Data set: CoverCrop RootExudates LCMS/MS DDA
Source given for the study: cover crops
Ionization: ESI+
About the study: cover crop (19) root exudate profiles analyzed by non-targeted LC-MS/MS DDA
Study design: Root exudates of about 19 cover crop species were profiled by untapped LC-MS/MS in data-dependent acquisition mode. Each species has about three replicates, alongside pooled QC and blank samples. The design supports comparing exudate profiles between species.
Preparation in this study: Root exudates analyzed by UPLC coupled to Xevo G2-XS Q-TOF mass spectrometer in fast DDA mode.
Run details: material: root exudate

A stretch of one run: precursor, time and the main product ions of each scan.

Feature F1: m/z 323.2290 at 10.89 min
[
(69.0761, 3)
(83.0491, 5)
(93.0735, 2)
(107.9681, 2)
(116.0564, 3)
(116.1039, 4)
(148.1270, 3)
(163.0839, 2)
(177.0896, 3)
(181.0933, 3)
(183.1286, 2)
(189.1632, 2)
(193.1236, 2)
(197.1373, 2)
(200.2009, 100)
(201.2080, 11)
(263.1342, 3)
(267.1778, 2)
(271.2398, 2)
(282.2585, 3)
(282.2848, 34)
(283.2871, 4)
]

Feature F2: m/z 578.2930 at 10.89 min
[
(156.0786, 36)
(157.1107, 51)
(174.0155, 41)
(199.1259, 41)
(207.1870, 100)
(222.0796, 34)
(247.2385, 41)
(280.7178, 88)
(302.0547, 39)
(303.1052, 42)
(307.2003, 34)
(329.0487, 37)
(342.9071, 47)
(347.3103, 44)
(367.2291, 37)
(397.8007, 100)
(453.9182, 39)
(463.1624, 49)
(526.7670, 44)
(526.7867, 46)
(561.2345, 34)
(561.3531, 36)
]

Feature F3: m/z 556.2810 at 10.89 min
[
(171.0695, 62)
(192.9496, 50)
(200.1124, 35)
(227.1982, 34)
(245.9969, 37)
(271.1532, 40)
(298.0755, 57)
(339.6805, 44)
(352.3553, 66)
(360.2159, 37)
(371.2417, 79)
(375.2057, 100)
(416.3862, 35)
(428.2301, 49)
(443.2453, 34)
(455.2667, 41)
(494.9630, 41)
(500.3645, 35)
(515.2496, 49)
(515.3032, 71)
(515.3420, 54)
(546.8000, 37)
]

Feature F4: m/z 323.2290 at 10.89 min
[
(88.0748, 6)
(95.0875, 5)
(95.0911, 3)
(107.0876, 2)
(119.0904, 3)
(126.0982, 4)
(140.0692, 3)
(144.1393, 2)
(146.1004, 2)
(181.1236, 4)
(192.1394, 3)
(200.1985, 100)
(200.2067, 46)
(201.2030, 7)
(261.1780, 3)
(280.0774, 2)
(282.2792, 36)
(282.2901, 24)
(283.2652, 4)
(283.2857, 6)
(305.2659, 2)
(308.1716, 2)
]

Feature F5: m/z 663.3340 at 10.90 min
[
(133.0818, 2)
(140.0689, 2)
(188.1006, 2)
(216.1310, 2)
(253.1862, 3)
(258.8193, 2)
(281.0104, 2)
(303.0748, 2)
(303.1937, 2)
(342.7744, 2)
(350.9010, 3)
(401.8905, 3)
(422.6659, 2)
(455.3014, 4)
(499.2835, 2)
(533.0476, 2)
(542.3960, 2)
(543.3963, 3)
(597.0199, 2)
(608.3928, 2)
(642.8654, 2)
(663.3381, 100)
]

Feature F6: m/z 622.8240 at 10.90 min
[
(125.0583, 100)
(167.0988, 71)
(179.0617, 59)
(326.8480, 68)
(342.1781, 56)
(365.1938, 53)
(376.1834, 82)
(404.9920, 56)
(405.1141, 53)
(409.2200, 59)
(428.1223, 53)
(481.3947, 68)
(496.8764, 59)
(540.9550, 59)
(551.6629, 59)
(557.8201, 62)
(578.3611, 59)
(581.0101, 74)
(587.5443, 56)
(589.3440, 62)
(600.3188, 56)
(605.4752, 94)
]

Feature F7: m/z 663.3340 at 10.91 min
[
(93.0357, 1)
(105.0629, 1)
(113.0454, 1)
(196.8655, 1)
(242.1205, 1)
(248.1394, 2)
(351.1829, 1)
(381.0595, 2)
(389.0719, 2)
(426.3302, 2)
(453.1086, 1)
(453.1382, 2)
(463.1203, 2)
(496.8162, 1)
(511.1212, 1)
(540.9624, 2)
(552.2072, 1)
(587.2563, 1)
(629.8848, 1)
(645.4578, 2)
(663.3380, 100)
]

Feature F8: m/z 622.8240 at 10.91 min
[
(139.9143, 30)
(140.1443, 36)
(147.1049, 30)
(223.1632, 33)
(225.8810, 38)
(353.2286, 31)
(411.2421, 34)
(415.8354, 34)
(423.7583, 100)
(431.3200, 55)
(455.2443, 61)
(456.6852, 31)
(470.1656, 31)
(495.3847, 47)
(543.1234, 30)
(576.9839, 31)
(577.2900, 58)
(583.4174, 39)
(587.3292, 42)
(595.3259, 30)
(596.4391, 48)
(605.4479, 30)
]

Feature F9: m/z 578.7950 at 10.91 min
[
(127.0759, 63)
(174.0510, 47)
(200.0963, 63)
(234.9800, 63)
(278.1846, 100)
(280.9305, 63)
(301.0643, 58)
(367.1672, 47)
(403.1513, 87)
(443.3748, 53)
(497.9251, 50)
(504.4399, 47)
(527.2780, 58)
(539.1680, 50)
(549.8963, 53)
(571.6584, 84)
]

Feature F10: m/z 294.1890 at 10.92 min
[
(81.0704, 43)
(91.0615, 41)
(93.0685, 60)
(96.0388, 33)
(100.9737, 35)
(105.0708, 100)
(105.0779, 44)
(109.0685, 32)
(124.1135, 38)
(135.1166, 82)
(137.1387, 65)
(147.0615, 32)
(153.0340, 60)
(165.0362, 32)
(210.0592, 32)
(238.1281, 38)
(239.2207, 35)
(250.1546, 36)
(264.1558, 40)
(275.0833, 38)
(279.0805, 41)
(294.1885, 90)
]

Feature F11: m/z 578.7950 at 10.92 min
[
(121.1058, 35)
(123.9375, 37)
(134.0743, 76)
(237.1588, 47)
(254.1441, 55)
(254.9873, 35)
(301.0864, 45)
(351.1569, 37)
(420.9571, 31)
(429.2209, 31)
(449.2359, 42)
(476.2958, 32)
(477.1667, 100)
(479.2729, 58)
(480.2475, 44)
(491.3182, 37)
(523.1786, 42)
(530.9246, 39)
(531.3778, 32)
(561.3736, 64)
(564.0106, 32)
(567.3682, 48)
]

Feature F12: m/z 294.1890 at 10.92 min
[
(79.0558, 16)
(85.0256, 20)
(92.0548, 16)
(93.0712, 14)
(103.0579, 26)
(105.0731, 19)
(109.1004, 23)
(111.9870, 21)
(113.0961, 14)
(119.0792, 15)
(133.0674, 21)
(135.0748, 18)
(135.0881, 36)
(175.1162, 36)
(195.0471, 26)
(195.0960, 19)
(201.0432, 16)
(213.0685, 16)
(222.1214, 18)
(261.1484, 16)
(280.2123, 55)
(294.1888, 100)
]

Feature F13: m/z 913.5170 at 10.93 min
[
(325.0379, 6)
(451.8038, 4)
(453.1123, 5)
(455.3244, 6)
(515.7383, 6)
(631.8069, 18)
(689.6994, 6)
(720.6487, 10)
(731.0514, 7)
(801.0414, 19)
(852.4474, 11)
(862.6341, 6)
(872.3162, 5)
(905.2809, 6)
(913.5072, 100)
]

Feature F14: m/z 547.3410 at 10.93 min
[
(118.0585, 49)
(145.1001, 60)
(166.9489, 44)
(197.1477, 76)
(279.0133, 53)
(289.8968, 44)
(305.0569, 44)
(380.1425, 49)
(382.0424, 42)
(408.3179, 53)
(440.3061, 44)
(442.9560, 44)
(451.0338, 56)
(465.1465, 49)
(465.8774, 40)
(466.8507, 42)
(489.2857, 100)
(501.3256, 49)
(502.0854, 47)
(507.3486, 49)
(519.8402, 44)
]

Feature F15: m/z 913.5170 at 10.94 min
[
(193.0803, 5)
(613.9182, 4)
(683.3653, 5)
(744.3782, 6)
(796.6809, 5)
(832.2777, 5)
(853.5052, 4)
(856.3135, 5)
(869.0067, 5)
(870.6708, 5)
(896.1656, 10)
(913.5049, 100)
]

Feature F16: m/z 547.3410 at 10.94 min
[
(114.9539, 30)
(155.1576, 31)
(176.0152, 30)
(263.1349, 38)
(279.0178, 31)
(311.2251, 33)
(341.0947, 31)
(359.2930, 33)
(363.1461, 34)
(375.0962, 36)
(385.1823, 31)
(389.1931, 52)
(407.3599, 41)
(421.2574, 31)
(485.0433, 44)
(486.0422, 38)
(489.3782, 31)
(501.0701, 100)
(501.0883, 44)
(502.0598, 31)
(508.1656, 44)
(531.3938, 39)
]

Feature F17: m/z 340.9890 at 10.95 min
[
(103.0116, 30)
(109.0996, 32)
(139.0039, 75)
(154.0565, 39)
(157.1027, 35)
(166.0980, 42)
(235.1342, 31)
(253.0951, 30)
(254.2859, 53)
(257.2128, 27)
(282.0539, 34)
(300.2229, 34)
(301.0745, 100)
(301.0909, 79)
(301.2728, 27)
(302.2983, 77)
(305.2264, 47)
(309.1614, 29)
(323.2399, 42)
(324.1139, 34)
(324.1711, 48)
(324.1950, 43)
]

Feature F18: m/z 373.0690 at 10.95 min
[
(81.0726, 10)
(133.0095, 6)
(135.1203, 5)
(140.0014, 5)
(147.0633, 5)
(165.0672, 6)
(176.9884, 6)
(213.8756, 5)
(250.9724, 11)
(251.9586, 5)
(267.0009, 100)
(267.9976, 21)
(269.0006, 14)
(283.0584, 21)
(285.0157, 5)
(291.1373, 5)
(302.1552, 6)
(333.2188, 9)
(341.2603, 5)
(355.0786, 13)
(356.0686, 8)
(356.3416, 13)
]

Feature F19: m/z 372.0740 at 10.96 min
[
(73.0431, 6)
(73.0480, 14)
(74.0457, 7)
(74.0517, 9)
(148.0692, 8)
(165.1286, 8)
(189.0624, 5)
(210.8802, 5)
(252.1790, 9)
(266.9943, 30)
(267.0052, 100)
(267.9897, 15)
(268.0026, 73)
(268.0138, 17)
(268.9968, 17)
(269.0095, 9)
(282.0487, 8)
(283.0527, 12)
(312.1978, 4)
(327.1668, 5)
(355.0716, 17)
(355.0868, 12)
]

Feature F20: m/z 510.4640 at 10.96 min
[
(89.0635, 10)
(102.0882, 11)
(166.1693, 15)
(175.1145, 22)
(196.8724, 13)
(200.2081, 16)
(228.2339, 35)
(230.2569, 10)
(240.2743, 10)
(256.2654, 100)
(267.0995, 16)
(281.2398, 27)
(281.2623, 18)
(282.2499, 14)
(291.0283, 24)
(309.2850, 11)
(325.2915, 18)
(340.6541, 13)
(355.1618, 11)
(412.0695, 12)
(413.2548, 11)
(494.2612, 12)
]

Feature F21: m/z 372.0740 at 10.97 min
[
(73.0478, 41)
(74.0404, 4)
(133.0193, 5)
(140.0256, 3)
(144.9042, 4)
(148.0594, 3)
(183.0636, 5)
(206.1936, 5)
(230.1613, 8)
(248.0866, 5)
(250.9730, 11)
(261.1252, 4)
(266.9974, 100)
(267.0071, 29)
(267.9912, 11)
(268.0054, 39)
(269.0024, 15)
(271.1487, 5)
(282.0506, 7)
(323.3748, 4)
(355.0793, 4)
(357.0494, 5)
]

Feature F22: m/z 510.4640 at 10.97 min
[
(83.0880, 12)
(95.0912, 13)
(99.0475, 17)
(121.1068, 16)
(132.9634, 13)
(150.0472, 16)
(181.0920, 23)
(191.0690, 14)
(195.1328, 18)
(221.1247, 19)
(228.2392, 20)
(255.8129, 20)
(256.2640, 100)
(274.2757, 29)
(281.2472, 65)
(281.2597, 22)
(281.2739, 15)
(309.2850, 14)
(310.2822, 16)
(329.1549, 14)
(460.7505, 16)
(475.4221, 30)
]

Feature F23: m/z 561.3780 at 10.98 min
[
(188.1024, 29)
(198.1311, 41)
(207.1043, 29)
(215.1131, 30)
(237.1575, 33)
(303.1376, 42)
(308.1701, 35)
(327.2605, 29)
(341.1923, 30)
(351.9816, 30)
(399.2006, 45)
(409.0745, 33)
(413.2745, 29)
(439.8081, 59)
(449.7708, 30)
(479.7867, 29)
(480.1474, 30)
(481.3831, 41)
(517.1016, 30)
(521.0118, 35)
(521.1332, 29)
(561.3707, 100)
]

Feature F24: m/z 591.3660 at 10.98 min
[
(81.0661, 36)
(184.0056, 46)
(253.1554, 100)
(268.2155, 40)
(303.2124, 58)
(315.1930, 40)
(340.1852, 42)
(407.2762, 54)
(407.3519, 42)
(417.7729, 38)
(419.2296, 38)
(428.3100, 42)
(449.7158, 36)
(509.1534, 36)
(563.5026, 36)
(589.1438, 36)
]

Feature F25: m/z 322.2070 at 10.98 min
[
(73.0517, 3)
(80.0250, 3)
(109.1004, 3)
(121.1094, 4)
(140.0765, 4)
(178.0952, 3)
(185.1320, 5)
(195.8496, 3)
(217.1903, 3)
(240.1364, 3)
(248.9886, 19)
(254.1926, 4)
(265.0125, 17)
(265.0251, 26)
(265.1417, 4)
(266.0247, 11)
(281.0549, 100)
(281.1622, 5)
(281.1956, 4)
(282.0557, 52)
(304.2065, 7)
(322.2087, 5)
]

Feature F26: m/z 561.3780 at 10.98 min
[
(131.0908, 35)
(136.0172, 28)
(139.9102, 28)
(141.0492, 29)
(239.0876, 28)
(247.0476, 75)
(247.1370, 28)
(289.2476, 49)
(298.1123, 37)
(350.7136, 48)
(350.7831, 31)
(385.0928, 31)
(386.0504, 100)
(398.8353, 34)
(399.0022, 37)
(420.2090, 66)
(447.3095, 37)
(480.1633, 31)
(505.2569, 29)
(516.0571, 45)
(533.4708, 66)
(559.5723, 32)
]

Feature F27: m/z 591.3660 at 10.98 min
[
(117.9529, 43)
(190.0851, 69)
(203.0753, 55)
(271.0892, 43)
(341.3589, 48)
(349.1369, 100)
(365.1741, 52)
(405.3381, 60)
(413.2210, 57)
(437.2953, 45)
(483.7828, 45)
(486.4049, 57)
(527.2274, 57)
(542.4133, 55)
(550.1288, 57)
(551.2689, 45)
(555.4918, 43)
(563.6695, 60)
(573.1144, 43)
(574.5816, 43)
]

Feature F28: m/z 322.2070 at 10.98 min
[
(67.0480, 4)
(97.1029, 4)
(179.0001, 3)
(197.0024, 3)
(202.0673, 4)
(209.1181, 4)
(211.1160, 3)
(212.0722, 5)
(219.1390, 3)
(229.0981, 4)
(248.9846, 3)
(256.2164, 4)
(265.0118, 5)
(265.0343, 6)
(266.0219, 12)
(270.2312, 3)
(281.0509, 100)
(281.0794, 4)
(282.0535, 18)
(282.0713, 4)
(282.2758, 5)
(282.2851, 4)
]

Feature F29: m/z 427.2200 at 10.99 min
[
(111.0488, 48)
(164.9375, 54)
(207.0402, 34)
(210.1382, 36)
(232.0939, 38)
(234.1893, 34)
(239.1855, 100)
(243.1036, 46)
(257.1988, 48)
(266.1942, 43)
(267.1838, 41)
(282.0815, 36)
(285.0325, 36)
(287.1372, 43)
(315.1600, 61)
(371.0938, 59)
(383.2993, 39)
(386.1788, 52)
(386.2048, 75)
(387.1799, 69)
(408.1121, 39)
(409.2684, 36)
]

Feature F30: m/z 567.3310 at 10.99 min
[
(115.0395, 64)
(185.1624, 54)
(206.8938, 52)
(239.8677, 48)
(252.1147, 44)
(255.1228, 60)
(268.0700, 44)
(281.8480, 44)
(328.2686, 68)
(355.1182, 42)
(372.1799, 60)
(396.2844, 58)
(422.2827, 80)
(444.8046, 42)
(450.2520, 50)
(499.9428, 48)
(522.3250, 72)
(526.1541, 48)
(526.9466, 46)
(528.2734, 48)
(539.4363, 100)
(557.8120, 46)
]

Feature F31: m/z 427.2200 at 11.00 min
[
(105.0699, 37)
(116.0495, 28)
(133.1040, 34)
(135.1158, 37)
(151.1139, 26)
(153.0863, 33)
(168.1817, 27)
(186.1228, 35)
(267.1754, 32)
(287.1407, 39)
(301.1052, 31)
(301.1491, 62)
(315.1543, 59)
(327.2559, 27)
(337.1953, 31)
(377.2626, 35)
(386.1775, 67)
(386.1888, 100)
(387.1806, 29)
(387.2136, 35)
(409.2448, 40)
(427.2149, 29)
]

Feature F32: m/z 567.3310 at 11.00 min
[
(131.1095, 43)
(169.9714, 35)
(221.1871, 35)
(249.0775, 37)
(277.1328, 44)
(284.8243, 54)
(307.2751, 59)
(369.1497, 39)
(373.9207, 52)
(385.1883, 35)
(392.8111, 48)
(411.7415, 44)
(418.7159, 48)
(442.2651, 41)
(443.8004, 37)
(466.3588, 39)
(521.1498, 100)
(527.1538, 50)
(540.3399, 44)
]

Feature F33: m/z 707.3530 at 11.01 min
[
(221.1414, 4)
(332.2557, 5)
(340.3640, 4)
(467.7762, 5)
(551.5399, 4)
(575.9556, 4)
(586.4813, 5)
(645.2815, 6)
(649.4139, 6)
(667.0182, 4)
(682.3565, 7)
(689.3261, 5)
(689.4189, 5)
(693.0991, 4)
(694.2114, 7)
(707.3481, 100)
]

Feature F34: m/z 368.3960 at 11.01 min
[
(133.0996, 76)
(133.1090, 42)
(151.0752, 100)
(179.0768, 40)
(194.0936, 42)
(208.1308, 42)
(221.1228, 56)
(223.0681, 64)
(225.1256, 42)
(225.1599, 40)
(233.0369, 48)
(257.1819, 52)
(263.1858, 50)
(268.0916, 42)
(281.1778, 40)
(293.0667, 60)
(309.1414, 40)
(309.1579, 42)
(310.1605, 48)
(328.9738, 60)
(332.2387, 84)
(351.1846, 70)
]

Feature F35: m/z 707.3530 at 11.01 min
[
(147.1215, 2)
(242.2000, 1)
(249.2170, 1)
(251.8618, 1)
(252.1238, 2)
(353.2294, 2)
(374.2779, 3)
(385.1724, 1)
(407.2698, 2)
(463.1645, 2)
(481.8571, 1)
(492.2907, 1)
(495.3915, 2)
(519.2921, 1)
(540.2822, 5)
(556.6078, 1)
(580.3346, 2)
(587.3953, 2)
(589.2596, 1)
(623.3384, 2)
(662.7415, 1)
(707.3627, 100)
]

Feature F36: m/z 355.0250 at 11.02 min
[
(73.0471, 63)
(96.0933, 35)
(99.9738, 39)
(119.0849, 18)
(136.0686, 18)
(136.0847, 20)
(138.0363, 26)
(164.8721, 30)
(193.0954, 18)
(208.9408, 17)
(210.8761, 33)
(212.0813, 44)
(227.0991, 37)
(229.1512, 36)
(254.8629, 19)
(266.9986, 100)
(267.0107, 65)
(267.9964, 54)
(309.2118, 18)
(311.1409, 21)
(311.2076, 19)
(314.2165, 29)
]

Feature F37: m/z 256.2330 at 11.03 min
[
(71.0841, 45)
(94.0767, 72)
(102.0902, 47)
(114.0923, 50)
(116.1084, 55)
(116.1139, 100)
(129.0683, 53)
(133.1003, 55)
(135.1121, 55)
(143.9556, 58)
(144.1368, 50)
(158.1593, 53)
(159.1004, 60)
(172.1013, 53)
(173.0627, 97)
(183.0584, 55)
(185.1184, 53)
(199.1252, 97)
(211.0473, 65)
(224.0787, 60)
(244.0664, 47)
(251.7640, 55)
]

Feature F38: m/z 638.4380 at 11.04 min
[
(152.0740, 3)
(185.1376, 6)
(268.2634, 3)
(288.2053, 3)
(299.8434, 6)
(331.1365, 4)
(341.2023, 5)
(393.1550, 3)
(420.9622, 6)
(457.2086, 3)
(488.8080, 3)
(499.0517, 9)
(577.3069, 4)
(581.3403, 4)
(609.3784, 4)
(620.4399, 100)
(620.4751, 5)
(621.4266, 20)
(621.4467, 28)
(622.4595, 3)
(623.4725, 5)
(638.4434, 43)
]

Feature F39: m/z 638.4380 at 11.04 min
[
(80.9491, 4)
(338.8790, 3)
(385.1681, 3)
(393.7570, 3)
(449.2864, 3)
(470.8151, 5)
(539.3665, 8)
(549.4044, 3)
(556.9484, 8)
(560.3482, 3)
(561.6627, 4)
(570.8854, 5)
(575.3878, 3)
(592.3477, 3)
(603.5466, 3)
(608.9117, 3)
(620.0444, 4)
(620.4438, 100)
(621.4379, 23)
(621.4628, 12)
(622.3324, 3)
(626.3140, 3)
]

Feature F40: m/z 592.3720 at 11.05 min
[
(107.9681, 46)
(121.0663, 28)
(152.1048, 29)
(181.0786, 55)
(200.0736, 32)
(248.1878, 38)
(261.1093, 29)
(275.0177, 28)
(310.1371, 32)
(412.2365, 28)
(443.2885, 42)
(443.3881, 55)
(453.2169, 31)
(461.3205, 34)
(466.9857, 37)
(488.7746, 45)
(511.2646, 37)
(531.1501, 100)
(547.0833, 29)
(547.3721, 37)
(555.6653, 28)
(575.3505, 34)
]

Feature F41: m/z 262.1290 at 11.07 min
[
(67.0581, 21)
(81.0703, 30)
(105.0722, 23)
(109.0987, 28)
(128.0600, 30)
(137.0987, 25)
(156.0793, 20)
(164.0895, 34)
(165.1301, 20)
(180.9652, 38)
(181.0780, 30)
(181.9344, 22)
(189.1615, 20)
(190.1568, 25)
(199.1531, 20)
(204.0845, 21)
(218.1050, 48)
(246.1265, 23)
(247.1343, 100)
(247.1477, 60)
(248.1480, 32)
(249.0607, 24)
]

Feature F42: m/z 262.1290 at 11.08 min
[
(93.0761, 47)
(126.0380, 30)
(129.0736, 58)
(133.0975, 29)
(155.0636, 30)
(156.0833, 46)
(160.9866, 27)
(161.1153, 47)
(163.0822, 70)
(164.9356, 27)
(175.8535, 69)
(180.0647, 36)
(218.1085, 36)
(220.1329, 45)
(232.1159, 73)
(233.1144, 46)
(243.1081, 30)
(245.1204, 56)
(247.1320, 100)
(247.1427, 72)
(247.1563, 77)
(248.1388, 60)
]

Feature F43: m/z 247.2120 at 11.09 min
[
(77.0393, 10)
(79.0567, 8)
(81.0679, 20)
(81.0783, 9)
(83.0602, 8)
(91.0519, 10)
(93.0696, 18)
(93.0773, 12)
(95.0865, 19)
(106.0819, 8)
(107.0845, 18)
(107.0905, 19)
(109.1064, 13)
(121.0999, 11)
(121.1117, 7)
(124.0892, 100)
(125.0981, 8)
(135.1158, 18)
(136.1277, 10)
(149.1317, 11)
(203.0931, 10)
(207.0440, 10)
]

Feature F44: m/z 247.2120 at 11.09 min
[
(69.0679, 8)
(79.0565, 52)
(79.0627, 25)
(81.0729, 24)
(91.0533, 31)
(93.0654, 8)
(93.0693, 20)
(93.0754, 27)
(95.0826, 9)
(95.0873, 11)
(95.0920, 10)
(107.0624, 13)
(107.0858, 46)
(107.0947, 10)
(109.1054, 8)
(121.0992, 29)
(122.1066, 8)
(123.1177, 9)
(124.0879, 100)
(125.0941, 9)
(135.1160, 16)
(207.0315, 17)
]

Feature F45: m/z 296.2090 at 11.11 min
[
(57.0759, 28)
(79.0554, 27)
(81.0682, 31)
(97.1037, 29)
(107.0840, 40)
(107.0892, 42)
(111.0445, 36)
(134.0758, 63)
(135.1175, 31)
(141.0603, 27)
(149.1400, 27)
(152.0611, 31)
(187.1446, 27)
(197.1127, 46)
(213.1040, 35)
(214.2153, 100)
(225.0768, 38)
(256.2537, 31)
(256.2713, 76)
(260.1416, 50)
(266.0892, 38)
(266.1834, 31)
]

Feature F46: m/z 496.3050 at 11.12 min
[
(144.9125, 62)
(170.1491, 73)
(172.0362, 100)
(183.8999, 51)
(190.0833, 76)
(210.1446, 57)
(221.1584, 78)
(317.1080, 51)
(329.1792, 70)
(329.2117, 62)
(335.0844, 51)
(379.2737, 54)
(382.0089, 78)
(438.2894, 70)
(438.4508, 54)
(449.3913, 92)
(451.1454, 54)
(455.3071, 54)
(456.2601, 73)
(461.1860, 68)
(467.2933, 54)
(481.2040, 73)
]

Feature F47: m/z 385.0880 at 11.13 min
[
(67.0586, 50)
(123.0458, 39)
(123.1219, 38)
(126.9160, 68)
(135.1154, 39)
(142.9906, 43)
(161.1329, 43)
(167.0171, 32)
(169.1001, 39)
(181.0556, 39)
(209.1212, 45)
(221.1155, 36)
(246.0110, 64)
(267.2087, 32)
(298.1679, 100)
(300.1839, 43)
(334.1893, 54)
(344.2237, 36)
(368.1984, 38)
(368.2350, 38)
]

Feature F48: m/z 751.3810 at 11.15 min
[
(141.0745, 4)
(229.1048, 5)
(231.0996, 4)
(343.0045, 4)
(429.2654, 7)
(450.8322, 4)
(468.9156, 6)
(479.3897, 5)
(573.3080, 6)
(608.9222, 7)
(661.6945, 8)
(663.3477, 7)
(668.9789, 5)
(694.7915, 5)
(701.3621, 5)
(708.9054, 5)
(711.3488, 10)
(711.9766, 4)
(734.8524, 4)
(751.3905, 100)
]

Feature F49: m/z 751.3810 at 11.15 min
[
(208.1345, 4)
(322.2182, 5)
(430.2424, 4)
(474.2307, 4)
(474.6893, 4)
(495.3894, 4)
(525.2906, 4)
(537.1377, 4)
(540.8445, 4)
(541.2800, 4)
(550.6121, 3)
(607.3064, 5)
(665.9935, 5)
(694.4168, 4)
(703.2092, 3)
(715.8018, 3)
(733.2668, 3)
(738.3303, 4)
(751.3890, 100)
]

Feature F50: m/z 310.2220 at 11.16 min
[
(69.0704, 23)
(95.0527, 24)
(116.0547, 65)
(125.9860, 23)
(133.1018, 23)
(152.1093, 27)
(186.1425, 33)
(196.1839, 54)
(227.1131, 28)
(239.1289, 29)
(251.0398, 65)
(251.1485, 31)
(253.0898, 24)
(265.1640, 24)
(267.1803, 29)
(268.9912, 27)
(269.9987, 27)
(270.2800, 62)
(270.2871, 100)
(270.9706, 30)
(275.1690, 28)
(296.2346, 37)
]

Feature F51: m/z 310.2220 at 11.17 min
[
(97.1009, 12)
(98.9716, 13)
(100.0790, 12)
(105.0670, 12)
(107.0885, 12)
(123.0848, 14)
(123.1105, 14)
(123.9761, 19)
(137.0538, 17)
(138.0568, 12)
(149.1371, 36)
(179.0686, 16)
(187.0402, 12)
(226.1563, 27)
(228.0969, 18)
(241.1243, 18)
(265.1880, 12)
(270.2718, 32)
(270.2865, 100)
(280.1247, 25)
(292.2078, 39)
(296.1539, 16)
]

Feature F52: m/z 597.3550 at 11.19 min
[
(205.9207, 69)
(219.1422, 41)
(222.8900, 39)
(245.1650, 71)
(261.1732, 49)
(266.1814, 59)
(284.1330, 32)
(307.2119, 30)
(345.2021, 36)
(360.6667, 34)
(399.1414, 32)
(454.9295, 32)
(509.2483, 53)
(524.4799, 34)
(537.2280, 53)
(539.1184, 30)
(551.0476, 41)
(552.1056, 100)
(556.5120, 32)
(557.2558, 49)
(561.3315, 30)
(570.3505, 34)
]

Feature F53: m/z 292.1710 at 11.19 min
[
(91.0569, 79)
(95.0511, 38)
(118.0639, 34)
(168.1466, 42)
(183.1091, 45)
(201.1379, 43)
(208.0833, 70)
(208.1129, 40)
(209.0857, 100)
(235.1349, 38)
(236.1406, 40)
(237.1950, 49)
(244.0278, 51)
(250.1607, 47)
(251.9723, 38)
(262.1515, 55)
(263.1728, 38)
(275.1679, 74)
(276.1734, 40)
(277.1822, 46)
(277.1916, 35)
(292.1739, 50)
]

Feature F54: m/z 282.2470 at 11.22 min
[
(69.0668, 32)
(79.0540, 43)
(81.0684, 22)
(81.0741, 41)
(83.0863, 30)
(85.0354, 45)
(93.0678, 64)
(93.0733, 49)
(95.0862, 35)
(97.0613, 29)
(97.1009, 48)
(100.0858, 28)
(108.0976, 24)
(109.1010, 77)
(111.1160, 40)
(114.0920, 29)
(121.1035, 100)
(123.1231, 39)
(134.1048, 21)
(135.1106, 29)
(135.1205, 37)
(136.1229, 22)
]

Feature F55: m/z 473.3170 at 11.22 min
[
(110.1027, 68)
(125.1006, 59)
(179.1532, 56)
(210.1879, 88)
(277.1811, 71)
(294.7916, 85)
(312.1715, 59)
(328.1434, 59)
(362.1846, 100)
(390.1848, 65)
(392.1511, 53)
(402.1458, 53)
(432.2195, 62)
(433.2879, 53)
(433.3463, 62)
(456.1333, 53)
(456.1481, 59)
(471.3600, 53)
]

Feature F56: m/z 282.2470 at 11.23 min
[
(57.0732, 19)
(67.0557, 15)
(69.0700, 31)
(81.0701, 20)
(81.0752, 22)
(83.0828, 32)
(83.0906, 36)
(93.0716, 100)
(95.0846, 23)
(95.0917, 24)
(97.0651, 28)
(97.0991, 56)
(107.0829, 13)
(109.0998, 28)
(111.1177, 20)
(114.0916, 19)
(125.0990, 19)
(135.1140, 17)
(165.1714, 16)
(177.1688, 13)
(225.1532, 14)
(240.2722, 36)
]

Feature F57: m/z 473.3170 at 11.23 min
[
(145.0548, 26)
(205.1191, 26)
(266.0795, 25)
(266.1718, 67)
(273.2184, 32)
(274.1314, 59)
(303.2699, 40)
(327.1428, 36)
(335.2487, 30)
(351.2049, 41)
(373.1937, 40)
(422.2961, 100)
(432.1767, 41)
(433.2991, 40)
]

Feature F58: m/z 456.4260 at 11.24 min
[
(119.0824, 44)
(252.1235, 33)
(255.1734, 33)
(257.1544, 41)
(262.8885, 39)
(280.6918, 100)
(309.1000, 35)
(415.1254, 35)
(416.2183, 35)
]

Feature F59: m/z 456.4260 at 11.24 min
[
(63.0094, 32)
(147.0264, 33)
(156.9998, 68)
(165.0355, 53)
(194.9630, 79)
(209.1638, 68)
(231.1066, 68)
(249.1853, 33)
(257.1595, 47)
(257.2684, 32)
(267.2031, 100)
(270.0891, 33)
(272.0071, 41)
(273.1100, 38)
(277.1329, 39)
(277.1663, 33)
(371.2578, 36)
(381.1455, 32)
(397.0727, 35)
(416.2740, 39)
(416.3812, 44)
(417.2190, 38)
]

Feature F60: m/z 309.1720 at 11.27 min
[
(94.0377, 43)
(95.0394, 29)
(140.0020, 29)
(149.1335, 38)
(158.1488, 36)
(163.0709, 29)
(173.0571, 29)
(187.0266, 46)
(191.1063, 33)
(198.1822, 29)
(210.1130, 52)
(211.1116, 29)
(212.1354, 29)
(219.1367, 36)
(221.1209, 29)
(225.0834, 100)
(225.1852, 43)
(227.1648, 32)
(232.2274, 48)
(239.0821, 36)
(281.2233, 59)
(292.2180, 49)
]
